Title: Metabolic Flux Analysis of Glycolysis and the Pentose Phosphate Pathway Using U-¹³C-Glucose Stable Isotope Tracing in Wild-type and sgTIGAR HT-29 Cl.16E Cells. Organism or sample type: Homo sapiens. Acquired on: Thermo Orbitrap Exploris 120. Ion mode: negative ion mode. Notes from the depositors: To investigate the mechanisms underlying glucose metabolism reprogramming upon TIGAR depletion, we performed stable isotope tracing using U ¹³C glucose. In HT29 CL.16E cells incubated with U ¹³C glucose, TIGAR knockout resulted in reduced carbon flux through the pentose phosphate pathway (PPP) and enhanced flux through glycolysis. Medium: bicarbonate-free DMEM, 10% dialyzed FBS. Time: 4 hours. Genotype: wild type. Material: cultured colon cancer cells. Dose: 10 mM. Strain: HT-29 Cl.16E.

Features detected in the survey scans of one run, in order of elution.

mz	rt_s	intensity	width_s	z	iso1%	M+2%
749.0801	248	2.3e5	2	-	-	-
755.1356	248	2.3e5	2	-	-	-
624.0661	248	2.2e5	2	-	-	-
229.9875	248	2.0e5	2	-	-	-
662.0220	248	1.9e5	2	-	-	-
125.0068	248	9.8e5	3	-	-	-
558.9892	248	7.0e5	3	-	-	-
92.0345	248	6.0e5	6	-	-	-
374.0367	248	4.7e5	2	-	-	-
411.9925	248	4.6e5	3	-	-	-
396.0185	248	4.0e5	2	-	-	-
253.1445	248	2.5e5	5	-	-	-
543.0150	248	2.5e5	3	-	-	-
158.9391	248	2.4e5	4	-	-	-
283.0663	248	2.4e5	2	-	-	-
777.1172	248	2.1e5	2	-	-	-
287.9814	248	2.0e5	4	-	-	-
81.9532	248	2.0e5	2	-	-	-
646.0481	248	1.9e5	2	-	-	-
298.1296	248	1.8e5	5	-	-	-
118.0510	248	1.1e6	3	-	-	-
125.0045	248	4.9e5	2	-	-	-
505.1063	248	4.5e5	2	-	-	-
136.8917	248	4.4e5	2	-	-	-
630.1208	248	3.3e5	2	-	-	-
138.0400	248	3.2e5	5	-	-	-
251.0178	248	2.3e5	2	-	-	-
191.0197	248	2.2e5	2	-	-	-
106.9809	248	2.1e5	3	-	-	-
793.0915	248	1.8e5	2	-	-	-
133.0143	248	5.6e5	3	-	-	-
209.1547	248	5.2e5	4	1	21	-
114.0560	248	4.9e5	8	-	-	-
121.0328	248	2.9e5	5	-	-	-
135.8948	248	2.4e5	3	-	-	-
115.0037	248	2.3e5	3	-	-	-
116.9286	249	4.8e5	4	-	-	-
564.9972	249	2.1e5	4	-	-	-
230.0782	249	3.6e5	2	-	-	-
121.0296	249	3.5e5	4	-	-	-
440.0293	249	3.1e5	2	-	-	-
587.0260	249	2.4e5	4	-	-	-
602.9999	249	1.9e5	4	-	-	-
273.0081	249	1.9e5	3	-	-	-
447.1500	249	9.9e5	2	-	-	-
293.0328	249	7.9e5	4	-	-	-
112.0517	249	7.4e5	5	-	-	-
442.1332	249	6.7e5	2	-	-	-
364.0919	249	5.8e5	2	-	-	-
116.0717	249	4.1e5	5	-	-	-
299.0875	249	4.0e5	2	-	-	-
424.0555	249	3.2e5	2	-	-	-
593.0810	249	2.6e5	1	-	-	-
609.0547	249	2.2e5	2	-	-	-
130.0622	250	1.7e6	3	-	-	-
283.1137	250	1.7e6	2	1	7	-
130.0874	250	5.8e5	6	-	-	-
446.0843	250	3.0e5	2	-	-	-
224.9590	250	2.6e5	2	-	-	-
181.9660	250	2.4e5	1	-	-	-
286.0400	250	2.2e5	2	-	-	-
241.0918	250	2.0e5	2	-	-	-
226.0834	250	2.0e5	2	-	-	-
235.0370	250	1.9e5	3	-	-	-
89.0244	250	1.5e6	2	-	-	-
72.0091	250	8.1e5	1	-	-	-
215.0399	250	5.0e5	1	-	-	-
442.1679	250	3.8e5	1	-	-	-
165.0405	250	2.5e5	2	-	-	-
287.0764	250	2.3e5	1	-	-	-
349.0721	250	2.1e5	1	-	-	-
380.1141	250	1.9e5	1	-	-	-
374.0940	250	8.6e5	2	1	13	-
347.0750	250	6.7e5	2	-	-	-
146.9660	250	4.8e5	1	-	-	-
385.1310	250	3.8e5	1	-	-	-
275.0540	250	3.7e5	1	-	-	-
220.0075	250	2.9e5	1	-	-	-
299.0650	250	2.6e5	2	-	-	-
358.1119	250	2.3e5	1	-	-	-
154.9475	250	2.1e5	1	-	-	-
224.0209	250	1.9e5	1	-	-	-
119.0350	250	1.8e5	1	-	-	-
436.1767	250	2.0e6	1	-	-	-
239.0773	250	1.6e6	1	-	-	-
276.0701	250	1.4e6	1	-	-	-
149.0456	250	1.4e6	1	-	-	-
311.0984	250	1.1e6	1	-	-	-
159.0024	250	9.9e5	1	-	-	-
161.0455	250	7.5e5	1	-	-	-
280.0835	250	7.4e5	1	-	-	-
167.0657	250	5.1e5	1	-	-	-
281.0216	250	5.0e5	1	-	-	-
101.0244	250	4.5e5	1	-	-	-
113.0244	250	3.8e5	1	-	-	-
322.1354	250	2.7e5	1	-	-	-
71.0139	250	2.1e5	3	-	-	-
317.1186	250	1.8e5	1	-	-	-
275.0651	251	1.7e6	1	-	-	-
229.0806	251	1.2e6	1	-	-	-
215.0650	251	1.1e6	1	-	-	-
260.0883	251	7.9e5	1	-	-	-
85.0043	251	5.9e5	2	-	-	-
119.0170	251	5.6e5	1	-	-	-
400.1313	251	4.3e5	1	-	-	-
119.0480	251	2.5e5	1	-	-	-
423.0973	251	1.5e6	1	-	-	-
583.0688	251	1.5e6	1	-	-	-
337.0597	251	1.4e6	3	-	-	-
212.0653	251	1.0e6	2	-	-	-
708.0463	251	8.3e5	1	-	-	-
341.0941	251	8.1e5	1	-	-	-
206.0104	251	7.1e5	1	-	-	-
560.1027	251	6.0e5	1	-	-	-
540.0777	251	5.9e5	1	-	-	-
458.0741	251	5.6e5	1	-	-	-
255.0567	251	5.4e5	1	-	-	-
462.0374	251	2.9e5	1	-	-	-
376.0712	251	2.6e5	1	-	-	-
178.0067	251	1.9e5	1	-	-	-
669.1066	251	2.0e6	1	-	-	-
79.4490	251	1.9e6	1	-	-	-
501.0656	251	1.6e6	1	-	-	-
419.0627	251	1.5e6	1	-	-	-
751.1094	251	1.5e6	1	-	-	-
833.1124	251	1.2e6	1	-	-	-
402.9999	251	6.8e5	2	-	-	-
626.0434	251	6.7e5	1	-	-	-
99.0064	251	3.9e5	1	-	-	-
544.0404	251	3.8e5	1	-	-	-
452.0200	251	3.5e5	1	-	-	-
370.0164	251	3.0e5	1	-	-	-
665.0718	251	1.5e6	2	-	-	-
895.0178	251	1.2e6	8	-	-	-
551.0546	252	1.1e6	2	-	-	-
198.9755	252	8.5e5	3	-	-	-
291.0074	252	1.7e6	2	-	-	-
1020.0843	252	1.3e6	2	-	-	-
1031.5672	252	1.0e6	2	-	-	-
283.0285	252	7.6e5	1	-	-	-
373.0105	252	1.4e6	5	-	-	-
118.9695	252	1.3e6	5	-	-	-
390.0337	252	9.9e5	8	-	-	-
783.0260	252	9.0e5	4	-	-	-
633.0631	252	7.0e5	1	-	-	-
619.0195	253	1.8e6	5	-	-	-
127.0013	253	1.2e6	7	-	-	-
1043.5516	253	1.2e6	2	-	-	-
610.9878	253	6.5e5	9	-	-	-
657.9994	253	6.5e5	2	-	-	-
701.0226	253	1.6e6	8	-	-	-
88.6722	253	9.3e5	7	-	-	-
364.9788	253	9.2e5	3	-	-	-
855.0003	253	7.7e5	4	-	-	-
469.0071	253	1.6e6	3	-	-	-
879.5462	253	1.2e6	3	-	-	-
634.0210	253	9.0e5	7	-	-	-
124.0016	253	8.8e5	2	-	-	-
932.5276	253	8.0e5	2	-	-	-
455.0136	253	1.1e6	8	-	-	-
447.0349	253	7.3e5	5	-	-	-
692.9913	253	6.7e5	4	-	-	-
1003.0515	254	2.0e6	5	-	-	-
891.0249	254	1.7e6	5	-	-	-
554.0402	254	1.6e6	8	-	-	-
96.7570	254	7.2e5	7	-	-	-
537.0167	254	1.7e6	6	-	-	-
800.0494	254	1.3e6	8	-	-	-
178.7610	254	5.0e5	2	-	-	-
552.0216	254	1.0e6	4	-	-	-
657.9999	254	1.0e6	6	-	-	-
79.5607	255	2.0e6	6	-	-	-
1014.5313	255	1.6e6	5	-	-	-
106.7838	255	1.4e6	5	-	-	-
203.0741	255	1.0e6	8	-	-	-
882.0527	255	9.3e5	5	-	-	-
76.2561	255	7.9e5	5	-	-	-
830.5600	255	6.6e5	2	-	-	-
1043.5519	255	1.6e6	3	2	169	-
921.0486	255	1.1e6	5	-	-	-
714.9977	255	1.1e6	4	-	-	-
551.0581	256	2.0e6	4	-	-	-
973.5294	256	1.4e6	6	-	-	-
223.0125	256	1.1e6	5	-	-	-
606.7927	256	9.9e5	8	-	-	-
306.0206	256	8.8e5	6	-	-	-
137.7590	256	7.7e5	9	-	-	-
387.0425	256	1.7e6	2	-	-	-
472.0370	256	1.2e6	8	-	-	-
387.0132	256	2.0e6	8	-	-	-
850.0235	257	1.1e6	5	-	-	-
633.0696	257	1.5e6	6	-	-	-
224.0267	257	6.6e5	3	-	-	-
364.9788	257	6.6e5	6	-	-	-
813.0156	257	1.6e6	2	-	-	-
986.0116	257	1.4e6	11	-	-	-
715.0793	257	1.4e6	4	-	-	-
106.7838	257	1.2e6	4	-	-	-
223.0272	257	1.2e6	6	-	-	-
933.0291	257	6.7e5	4	-	-	-
509.0215	257	2.0e6	9	-	-	-
305.0120	257	1.9e6	7	-	-	-
223.0128	257	9.7e5	1	-	-	-
606.8016	257	7.9e5	6	-	-	-
308.0307	257	4.8e5	2	-	-	-
76.2560	258	6.6e5	3	-	-	-
89.0244	258	5.1e5	3	-	-	-
269.6886	258	4.3e5	2	-	-	-
97.6723	258	1.4e6	3	-	-	-
846.0397	258	1.1e6	3	-	-	-
223.0127	258	7.6e5	4	-	-	-
928.0425	258	6.4e5	2	-	-	-
764.0369	258	1.9e6	3	-	-	-
272.0186	258	1.0e6	3	-	-	-
283.0285	258	7.0e5	11	-	-	-
850.5244	258	5.6e5	4	-	-	-
76.2561	258	5.6e5	4	-	-	-
387.0483	259	7.1e5	3	-	-	-
905.0106	259	3.9e5	4	-	-	-
944.5083	260	6.2e5	2	-	-	-
904.0090	260	1.5e6	12	-	-	-
740.0030	260	1.1e6	2	-	-	-
118.9695	260	5.2e5	6	-	-	-
403.0000	260	9.2e5	9	-	-	-
447.0348	260	6.3e5	9	-	-	-
977.0212	260	5.8e5	5	-	-	-
485.0032	260	1.4e6	9	-	-	-
1026.0099	260	1.2e6	6	-	-	-
390.0005	260	8.7e5	2	-	-	-
650.0126	260	8.4e5	4	-	-	-
718.0127	260	5.3e5	3	-	-	-
308.0307	260	4.0e5	3	-	-	-
141.0078	260	3.8e5	3	-	-	-
241.0929	261	4.3e5	5	-	-	-
141.0349	261	3.9e5	4	-	-	-
223.0129	261	6.6e5	3	-	-	-
99.0063	261	5.7e5	9	-	-	-
158.2600	261	2.3e5	2	-	-	-
74.0247	261	8.0e5	7	-	-	-
856.0784	261	4.9e5	4	-	-	-
410.9872	261	1.5e6	15	-	-	-
492.9903	261	1.4e6	16	-	-	-
427.0187	261	1.2e6	8	-	-	-
263.0124	261	7.8e5	10	-	-	-
568.0094	261	5.9e5	8	-	-	-
552.0214	261	3.3e5	4	-	-	-
328.9844	262	4.9e5	11	-	-	-
814.0187	262	4.2e5	2	-	-	-
987.0139	262	4.0e5	1	-	-	-
733.0129	262	3.0e5	3	-	-	-
741.0044	262	3.0e5	2	-	-	-
91.2231	262	2.3e5	3	-	-	-
944.0067	262	1.2e6	9	-	-	-
780.0010	262	6.5e5	6	-	-	-
365.0314	262	5.3e5	8	-	-	-
345.0154	262	1.1e6	18	-	-	-
862.0037	262	1.0e6	3	-	-	-
933.0284	262	4.7e5	1	-	-	-
510.0250	263	3.1e5	2	-	-	-
341.1089	263	1.4e6	3	-	-	-
320.9969	263	3.9e5	4	-	-	-
493.9938	263	2.5e5	4	-	-	-
985.5099	263	8.1e5	1	-	-	-
996.9890	263	6.2e5	3	-	-	-
821.5037	263	3.2e5	3	-	-	-
469.0071	263	4.5e5	3	-	-	-
792.4831	263	4.3e5	4	-	-	-
76.2561	263	2.7e5	2	-	-	-
821.0277	263	2.1e5	2	-	-	-
423.1120	264	3.4e5	4	-	-	-
956.4892	264	3.9e5	3	-	-	-
927.9696	264	2.5e5	1	-	-	-
869.9918	264	2.2e5	2	-	-	-
873.9843	264	9.6e5	2	-	-	-
955.9876	264	7.0e5	4	-	-	-
987.0133	264	2.7e5	2	-	-	-
1038.4919	264	2.5e5	3	-	-	-
1000.9824	264	2.4e5	5	-	-	-
780.5023	264	2.3e5	2	-	-	-
896.0216	264	2.2e5	5	-	-	-
529.0696	264	2.0e5	4	-	-	-
832.9833	264	7.1e5	6	2	52	-
914.9862	264	5.6e5	4	2	77	-
967.9676	264	4.3e5	3	-	-	-
874.4861	264	3.5e5	5	-	-	-
209.0044	264	2.9e5	4	-	-	-
922.9733	264	2.1e5	4	-	-	-
938.0817	264	1.8e5	2	-	-	-
885.9652	265	4.4e5	3	-	-	-
203.0231	265	2.7e5	4	-	-	-
528.9849	265	1.8e5	2	-	-	-
926.9668	265	8.6e5	7	-	-	-
754.9735	265	4.9e5	8	-	-	-
881.9716	265	2.3e5	2	-	-	-
1009.4701	265	2.1e5	2	2	175	-
738.0603	265	2.1e5	3	-	-	-
141.0064	265	1.8e5	3	-	-	-
791.9818	265	6.9e5	5	1	23	-
844.9638	265	6.6e5	5	-	-	-
472.0035	265	4.7e5	7	-	-	-
803.9622	265	3.4e5	7	-	-	-
968.4698	265	2.9e5	3	-	-	-
120.0316	265	2.6e5	68	-	-	-
938.9474	265	2.6e5	5	-	-	-
112.9856	265	2.3e5	6	-	-	-
1008.9696	266	7.9e5	5	-	-	-
709.9787	266	4.4e5	5	-	-	-
656.0570	266	2.3e5	5	-	-	-
800.0160	266	1.9e5	3	-	-	-
750.9802	266	6.2e5	5	-	-	-
554.0068	266	5.2e5	10	1	15	-
387.0133	266	3.6e5	1	-	-	-
840.9699	266	3.3e5	4	-	-	-
668.9772	266	2.1e5	4	-	-	-
796.9586	266	2.0e5	2	-	-	-
143.9914	266	1.6e6	6	-	-	-
89.0244	266	5.0e5	9	-	-	-
130.0874	266	4.5e5	7	-	-	-
799.9694	266	3.0e5	2	-	-	-
751.4818	266	2.7e5	3	-	-	-
492.0510	266	2.7e5	5	-	-	-
574.0537	266	2.2e5	6	-	-	-
164.0387	266	8.7e5	7	-	-	-
1020.9504	266	2.7e5	5	-	-	-
897.9460	266	2.2e5	5	-	-	-
979.9491	266	2.1e5	3	-	-	-
112.0517	267	6.0e5	17	-	-	-
778.9923	267	3.3e5	8	-	-	-
856.9442	267	2.2e5	5	-	-	-
387.0440	267	2.1e5	4	-	-	-
246.0417	267	8.1e5	7	-	-	-
225.9945	267	6.0e5	7	-	-	-
410.0480	267	1.8e5	5	-	-	-
672.9705	267	4.2e5	6	-	-	-
762.9607	267	3.3e5	7	1	34	-
116.0717	267	2.9e5	15	-	-	-
130.0510	267	1.8e5	4	-	-	-
590.9676	267	2.4e5	8	-	-	-
74.0247	268	6.7e5	4	-	-	-
223.0278	268	4.5e5	4	-	-	-
249.0162	268	3.8e5	3	-	-	-
203.0285	268	1.1e6	3	-	-	-
116.9725	268	5.0e5	4	-	-	-
852.9509	268	2.4e5	5	-	-	-
259.0911	268	2.3e5	3	-	-	-
614.9860	269	2.6e5	7	-	-	-
119.0170	269	9.6e5	4	-	-	-
130.0874	269	3.7e5	3	-	-	-
195.0508	269	1.9e5	1	-	-	-
696.9892	269	2.8e5	8	-	-	-
118.0510	270	1.2e6	2	-	-	-
141.0140	270	2.8e5	2	-	-	-
116.9286	270	3.2e5	2	-	-	-
154.9474	271	4.9e5	4	-	-	-
172.9579	271	3.1e5	4	-	-	-
142.0203	271	1.3e6	1	-	-	-
76.0314	271	4.1e5	1	-	-	-
165.0404	271	1.1e6	1	-	-	-
196.9942	271	4.8e5	1	-	-	-
672.0075	271	3.8e5	2	1	12	15
754.0106	271	3.0e5	2	-	-	-
158.0344	271	2.5e5	1	-	-	-
836.0138	271	2.1e5	2	1	21	-
142.0203	271	1.1e6	10	-	-	-
402.0370	271	7.2e5	3	1	12	19
85.0043	271	5.6e5	13	-	-	-
484.0401	271	5.4e5	2	1	16	-
566.0433	271	5.1e5	2	1	16	14
648.0463	271	3.7e5	2	1	29	18
590.0044	271	2.4e5	2	-	-	-
116.9286	272	6.9e5	2	-	-	-
663.0572	272	2.9e5	2	1	17	28
687.0183	272	2.1e5	2	-	-	-
769.0213	272	1.9e5	2	1	39	33
171.0387	272	1.7e6	1	1	5	16
221.0307	272	7.6e5	2	1	7	-
178.9837	272	5.4e5	2	-	-	-
238.0309	272	4.6e5	3	1	8	18
155.0655	272	4.0e5	1	-	-	-
139.0433	272	3.3e5	2	-	-	-
581.0540	272	3.3e5	2	1	18	-
83.0251	272	3.3e5	5	-	-	-
92.0345	272	3.3e5	6	-	-	-
232.9247	272	2.4e5	3	-	-	-
298.1296	272	2.2e5	6	-	-	-
596.0647	272	1.9e5	2	-	-	-
154.9474	272	1.4e6	2	-	-	-
159.0023	272	1.2e6	2	-	-	-
196.9943	272	1.0e6	2	1	5	10
320.0340	272	9.4e5	3	1	10	11
215.0649	272	5.1e5	2	-	-	-
417.0479	272	4.0e5	2	-	-	-
335.0449	272	3.5e5	2	1	15	27
499.0510	272	3.3e5	2	1	14	28
280.0286	272	3.3e5	3	-	-	-
109.0407	272	2.6e5	1	-	-	-
678.0677	272	2.2e5	2	-	-	-
514.0619	272	1.8e5	2	-	-	-
172.9579	273	1.0e6	2	-	-	-
89.0244	273	6.3e5	2	-	-	-
